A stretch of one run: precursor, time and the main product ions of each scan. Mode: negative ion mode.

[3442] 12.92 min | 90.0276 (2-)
mz|rel. int.
56.686|1
60.683|1
60.777|1
63.193|1
76.575|1
77.334|1
79.985|1
81.188|1
90.028|100
93.384|1

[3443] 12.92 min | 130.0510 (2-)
mz|rel. int.
58.029|100
88.040|66
130.051|30

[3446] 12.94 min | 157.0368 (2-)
mz|rel. int.
71.025|10
97.004|99
113.061|9
114.031|100
140.010|4
157.037|18

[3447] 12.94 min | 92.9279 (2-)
mz|rel. int.
92.928|100
93.035|10

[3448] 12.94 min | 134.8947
mz|rel. int.
75.008|1
92.025|2
99.926|2
134.895|100

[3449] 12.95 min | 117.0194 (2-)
mz|rel. int.
73.029|100
99.009|11
117.019|30

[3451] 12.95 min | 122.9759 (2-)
mz|rel. int.
79.957|64
94.981|56
122.976|100

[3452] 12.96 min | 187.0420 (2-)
mz|rel. int.
71.013|2
115.021|33
125.097|6
187.042|100

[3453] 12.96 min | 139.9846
mz|rel. int.
76.022|6
95.935|45
96.942|3
97.004|3
139.985|100

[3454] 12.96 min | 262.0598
mz|rel. int.
63.015|58
85.937|70
94.921|69
98.026|73
139.095|66
149.842|100
238.166|82

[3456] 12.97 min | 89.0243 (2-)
mz|rel. int.
71.013|3
87.009|2
89.024|100

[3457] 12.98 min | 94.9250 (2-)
mz|rel. int.
76.970|3
79.957|42
94.925|100

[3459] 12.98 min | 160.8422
mz|rel. int.
99.045|1
160.842|100

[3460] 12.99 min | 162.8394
mz|rel. int.
119.050|2
162.839|100

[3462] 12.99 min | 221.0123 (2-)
mz|rel. int.
148.991|74
221.012|100

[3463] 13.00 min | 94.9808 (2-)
mz|rel. int.
76.970|2
79.957|34
94.981|100

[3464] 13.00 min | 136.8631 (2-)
mz|rel. int.
93.035|2
93.046|2
99.926|2
136.863|100

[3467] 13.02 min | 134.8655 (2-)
mz|rel. int.
92.025|1
99.926|1
134.865|100

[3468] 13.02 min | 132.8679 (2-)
mz|rel. int.
59.013|1
63.584|1
132.868|100

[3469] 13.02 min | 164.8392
mz|rel. int.
93.035|1
121.030|2
164.838|100

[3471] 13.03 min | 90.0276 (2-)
mz|rel. int.
57.842|1
58.845|1
59.643|1
60.536|1
68.080|1
72.017|2
84.293|1
90.028|100

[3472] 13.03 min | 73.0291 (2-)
mz|rel. int.
50.937|1
55.735|1
62.192|1
62.553|1
67.895|1
73.029|100
80.690|1
89.652|1

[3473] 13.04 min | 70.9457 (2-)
mz|rel. int.
54.614|38
70.946|100
73.991|43
75.744|43
85.149|39

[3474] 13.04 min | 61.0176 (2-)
mz|rel. int.
61.018|100

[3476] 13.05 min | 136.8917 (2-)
mz|rel. int.
93.034|3
93.046|1
99.926|1
136.892|100

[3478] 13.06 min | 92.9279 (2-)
mz|rel. int.
92.928|100
93.034|9

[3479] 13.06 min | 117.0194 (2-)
mz|rel. int.
73.029|100
99.009|9
117.019|30

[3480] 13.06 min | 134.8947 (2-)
mz|rel. int.
92.025|2
99.926|1
134.895|100

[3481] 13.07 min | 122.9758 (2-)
mz|rel. int.
64.970|3
79.957|63
94.981|56
122.976|100

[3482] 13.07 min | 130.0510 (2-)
mz|rel. int.
58.029|100
88.040|83
130.051|30

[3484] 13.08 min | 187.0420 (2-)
mz|rel. int.
111.082|1
115.021|31
125.097|6
187.042|100

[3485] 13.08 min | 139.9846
mz|rel. int.
76.022|5
95.934|47
96.942|5
139.985|100

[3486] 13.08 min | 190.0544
mz|rel. int.
73.548|11
84.638|11
87.767|15
111.760|16
119.228|14
120.417|13
138.657|13
147.031|100
151.548|14
153.439|14

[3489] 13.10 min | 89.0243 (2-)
mz|rel. int.
71.013|3
87.009|2
89.024|100

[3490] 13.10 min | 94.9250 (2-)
mz|rel. int.
76.970|3
79.957|50
94.925|100

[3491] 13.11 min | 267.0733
mz|rel. int.
135.031|100
267.073|27

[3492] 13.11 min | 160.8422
mz|rel. int.
160.842|100

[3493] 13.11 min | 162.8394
mz|rel. int.
119.050|2
162.839|100

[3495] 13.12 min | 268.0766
mz|rel. int.
135.031|100
136.029|25
136.035|92
268.077|49

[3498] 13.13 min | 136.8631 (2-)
mz|rel. int.
93.035|4
136.863|100

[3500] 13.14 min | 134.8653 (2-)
mz|rel. int.
92.025|7
99.926|1
108.020|2
126.031|2
134.865|100

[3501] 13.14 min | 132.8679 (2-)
mz|rel. int.
59.013|1
63.584|1
91.632|1
132.868|100

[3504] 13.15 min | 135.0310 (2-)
mz|rel. int.
92.025|21
99.926|2
108.020|6
126.031|7
135.031|100

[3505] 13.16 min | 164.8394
mz|rel. int.
93.035|1
121.029|2
121.066|1
164.839|100

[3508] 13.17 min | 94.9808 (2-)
mz|rel. int.
79.957|35
94.981|100

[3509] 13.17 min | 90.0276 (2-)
mz|rel. int.
50.660|1
51.538|1
56.078|1
65.300|1
72.017|2
80.713|1
90.028|100
92.299|1
93.152|1
95.878|1

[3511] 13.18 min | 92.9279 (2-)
mz|rel. int.
92.928|100
93.035|13

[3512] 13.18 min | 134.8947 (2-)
mz|rel. int.
91.633|2
92.025|23
108.020|8
126.031|6
134.895|100

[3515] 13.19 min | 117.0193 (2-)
mz|rel. int.
73.029|100
99.009|9
117.019|31

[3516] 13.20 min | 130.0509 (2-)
mz|rel. int.
58.029|100
88.040|84
130.051|30

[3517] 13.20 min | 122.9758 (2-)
mz|rel. int.
64.970|3
79.957|70
94.981|60
122.976|100

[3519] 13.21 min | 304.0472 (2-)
mz|rel. int.
135.031|45
136.029|11
136.035|37
268.077|100

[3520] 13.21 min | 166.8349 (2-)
mz|rel. int.
138.952|1
148.973|20
166.836|100
184.995|1

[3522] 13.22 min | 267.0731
mz|rel. int.
135.031|100
267.073|26

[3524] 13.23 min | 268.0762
mz|rel. int.
135.031|100
136.029|24
136.035|95
268.077|48

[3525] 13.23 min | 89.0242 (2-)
mz|rel. int.
71.013|3
87.009|2
89.024|100
91.633|1

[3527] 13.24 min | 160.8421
mz|rel. int.
160.842|100

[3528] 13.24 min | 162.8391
mz|rel. int.
119.050|1
162.839|100

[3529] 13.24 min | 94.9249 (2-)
mz|rel. int.
79.957|87
94.925|100

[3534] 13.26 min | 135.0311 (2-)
mz|rel. int.
91.632|1
92.025|18
108.020|8
126.031|4
135.031|100

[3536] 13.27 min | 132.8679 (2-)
mz|rel. int.
132.868|100
132.900|2

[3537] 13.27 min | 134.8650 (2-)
mz|rel. int.
92.025|10
99.926|1
108.020|4
126.031|2
134.865|100

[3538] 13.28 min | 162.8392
mz|rel. int.
119.050|1
162.839|100

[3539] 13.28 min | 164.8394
mz|rel. int.
121.030|1
164.838|100

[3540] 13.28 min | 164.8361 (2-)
mz|rel. int.
91.634|1
121.029|1
164.837|100

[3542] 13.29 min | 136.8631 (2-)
mz|rel. int.
93.034|2
136.863|100

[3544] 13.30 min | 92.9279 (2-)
mz|rel. int.
70.766|1
92.928|100

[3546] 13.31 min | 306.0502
mz|rel. int.
135.031|35
136.029|9
136.035|37
268.077|100

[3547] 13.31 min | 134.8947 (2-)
mz|rel. int.
92.025|24
108.020|10
126.031|5
134.895|100

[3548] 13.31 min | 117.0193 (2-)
mz|rel. int.
73.029|100
99.009|9
117.019|30

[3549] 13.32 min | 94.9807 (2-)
mz|rel. int.
79.957|34
94.981|100

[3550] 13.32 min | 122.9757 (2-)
mz|rel. int.
79.957|64
94.981|56
122.976|100

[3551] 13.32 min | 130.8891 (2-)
mz|rel. int.
69.034|1
85.066|1
87.045|20
113.025|1
121.973|1
130.889|100
137.694|1

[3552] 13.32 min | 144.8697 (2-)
mz|rel. int.
59.013|1
72.943|7
74.940|2
83.050|9
87.009|2
99.082|2
101.061|9
127.040|1
144.870|100
158.611|1

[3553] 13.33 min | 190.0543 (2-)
mz|rel. int.
79.361|24
127.705|21
139.136|22
147.031|100
148.015|30
149.432|21
150.058|23
158.762|22
198.788|23
204.695|21

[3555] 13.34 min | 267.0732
mz|rel. int.
135.031|100
267.073|27

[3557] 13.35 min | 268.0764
mz|rel. int.
135.031|100
136.029|24
136.035|95
268.077|51

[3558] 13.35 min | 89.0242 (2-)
mz|rel. int.
71.013|3
87.009|3
89.024|100

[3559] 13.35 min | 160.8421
mz|rel. int.
160.842|100

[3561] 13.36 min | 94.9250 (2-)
mz|rel. int.
79.957|100
94.925|90

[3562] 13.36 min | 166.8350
mz|rel. int.
148.973|17
166.836|100

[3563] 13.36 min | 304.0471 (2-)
mz|rel. int.
135.031|38
136.029|9
136.035|36
268.077|100

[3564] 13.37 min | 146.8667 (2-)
mz|rel. int.
58.674|1
63.782|1
69.753|1
71.410|1
71.890|1
104.906|1
141.469|1
146.867|100
153.201|1
162.277|1

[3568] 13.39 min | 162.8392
mz|rel. int.
119.050|1
162.839|100

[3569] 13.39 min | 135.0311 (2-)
mz|rel. int.
92.025|19
108.020|8
126.031|5
135.031|100

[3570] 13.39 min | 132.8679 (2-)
mz|rel. int.
132.868|100
132.900|2

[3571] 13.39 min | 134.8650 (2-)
mz|rel. int.
92.025|10
108.020|4
126.031|2
134.865|100

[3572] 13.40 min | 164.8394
mz|rel. int.
93.034|1
121.029|1
164.837|100

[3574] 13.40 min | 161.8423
mz|rel. int.
119.036|5
150.184|1
161.842|100

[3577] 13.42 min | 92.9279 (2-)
mz|rel. int.
92.928|100
93.035|10

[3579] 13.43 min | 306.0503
mz|rel. int.
135.031|40
136.029|10
136.035|32
268.077|100

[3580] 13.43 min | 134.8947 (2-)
mz|rel. int.
92.025|30
108.020|11
126.031|6
134.895|100

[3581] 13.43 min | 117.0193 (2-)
mz|rel. int.
73.029|100
99.009|11
117.019|31

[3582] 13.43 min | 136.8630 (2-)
mz|rel. int.
93.035|2
136.863|100

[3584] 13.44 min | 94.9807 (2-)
mz|rel. int.
79.957|34
94.981|100

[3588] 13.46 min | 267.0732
mz|rel. int.
135.031|100
267.073|25

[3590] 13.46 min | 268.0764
mz|rel. int.
135.031|100
136.029|23
136.035|98
268.077|49

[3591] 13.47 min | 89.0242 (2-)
mz|rel. int.
71.013|2
87.009|2
89.024|100

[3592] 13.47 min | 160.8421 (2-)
mz|rel. int.
160.842|100

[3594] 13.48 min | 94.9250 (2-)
mz|rel. int.
79.957|83
94.925|100

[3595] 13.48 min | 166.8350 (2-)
mz|rel. int.
91.633|2
138.953|1
148.973|12
166.836|100
184.994|1

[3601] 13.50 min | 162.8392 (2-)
mz|rel. int.
119.050|1
162.839|100

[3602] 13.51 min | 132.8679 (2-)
mz|rel. int.
132.868|100
132.900|1

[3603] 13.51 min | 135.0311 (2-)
mz|rel. int.
92.025|17
108.020|8
126.031|4
135.031|100

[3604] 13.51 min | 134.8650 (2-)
mz|rel. int.
92.025|10
108.020|4
126.031|2
134.865|100

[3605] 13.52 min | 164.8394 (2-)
mz|rel. int.
164.838|100

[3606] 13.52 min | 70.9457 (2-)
mz|rel. int.
53.910|83
66.475|100
67.595|89
78.333|92
81.549|90
81.971|99
82.138|84
85.063|88
88.075|98
89.727|87

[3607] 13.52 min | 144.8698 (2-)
mz|rel. int.
59.013|1
72.943|5
74.940|3
75.989|1
83.050|5
86.615|1
87.009|2
101.061|11
107.868|1
144.870|100

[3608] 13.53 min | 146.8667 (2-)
mz|rel. int.
69.088|1
80.193|1
85.029|1
104.548|1
114.318|1
118.170|1
119.483|1
119.644|1
146.867|100
151.182|1

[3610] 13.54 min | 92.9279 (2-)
mz|rel. int.
88.564|1
92.928|100

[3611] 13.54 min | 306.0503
mz|rel. int.
135.031|41
136.028|10
136.035|39
268.077|100
270.081|5

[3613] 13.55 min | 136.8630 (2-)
mz|rel. int.
93.035|2
136.863|100

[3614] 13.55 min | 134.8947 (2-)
mz|rel. int.
92.025|47
108.020|16
126.031|13
134.895|100

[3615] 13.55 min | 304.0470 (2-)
mz|rel. int.
135.031|44
136.029|12
136.035|39
268.077|100

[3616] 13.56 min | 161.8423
mz|rel. int.
53.933|1
57.055|1
91.931|1
119.036|3
161.842|100

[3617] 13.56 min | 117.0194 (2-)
mz|rel. int.
73.029|100
99.009|9
117.019|29

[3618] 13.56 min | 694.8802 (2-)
mz|rel. int.
101.024|22
142.051|20
272.578|11
274.592|12
290.088|100
456.747|12
670.954|13
723.746|13
980.339|13
1100.280|13

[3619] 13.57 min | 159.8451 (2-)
mz|rel. int.
91.581|1
100.559|1
114.952|1
116.746|1
117.929|1
134.960|1
135.444|1
140.126|1
159.845|100
175.410|1

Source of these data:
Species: Mus musculus
Instrument: Thermo Exactive Plus Orbitrap
Study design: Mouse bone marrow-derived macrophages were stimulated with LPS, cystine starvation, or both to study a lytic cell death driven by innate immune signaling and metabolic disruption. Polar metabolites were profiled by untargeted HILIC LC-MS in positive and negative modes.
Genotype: wild type
Treatment: cystine starvation
Time: 9 h
Material: bone marrow-derived macrophages
Method: HILIC, negative mode
Dataset: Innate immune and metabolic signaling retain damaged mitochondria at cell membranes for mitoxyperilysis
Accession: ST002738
